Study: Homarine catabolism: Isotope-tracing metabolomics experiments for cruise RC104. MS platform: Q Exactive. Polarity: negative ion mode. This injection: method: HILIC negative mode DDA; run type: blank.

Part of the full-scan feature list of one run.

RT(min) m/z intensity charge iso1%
24.21 156.0404 1.4e5 - -
24.22 219.0517 1.4e5 - -
24.24 179.0565 2.3e5 - -
24.24 189.0773 2.2e5 - -
24.24 61.0007 2.1e5 - -
24.27 74.0234 1.1e6 - -
24.30 131.0351 2.8e5 - -
24.31 61.0168 1.8e5 - -
24.31 89.9795 1.0e5 - -
24.34 74.0234 1.2e6 - -
24.34 61.0008 1.8e5 - -
24.34 61.0168 1.4e5 - -
24.34 117.0293 9.8e4 - -
24.39 90.0183 1.0e5 - -
24.41 99.0074 8.1e4 - -
24.42 83.9928 1.7e5 - -
24.42 61.1150 1.7e5 - -
24.46 100.0027 4.7e5 - -
24.46 131.0351 3.1e5 - -
24.46 153.0295 3.0e5 - -
24.46 176.0456 2.2e5 - -
24.48 61.0171 1.6e5 - -
24.49 163.0503 8.8e4 - -
24.58 106.0159 1.1e5 - -
24.61 95.0237 1.8e6 - -
24.61 93.0081 1.0e6 - -
24.61 150.0298 5.2e5 - -
24.61 135.0188 4.0e5 - -
24.63 61.0167 2.1e5 - -
24.65 176.0456 2.1e5 - -
24.66 162.0299 1.7e5 - -
24.68 106.0158 8.5e4 - -
24.71 96.9870 8.2e5 - -
24.73 61.0168 4.1e5 - -
24.75 110.0350 7.1e5 - -
24.75 61.0008 3.1e5 - -
24.75 71.0125 1.5e5 - -
24.78 106.0158 1.1e5 - -
24.80 153.0294 2.6e5 - -
24.86 61.0005 4.0e5 - -
24.88 61.0168 5.6e5 - -
24.88 139.0137 1.7e5 - -
24.91 124.0028 8.5e4 - -
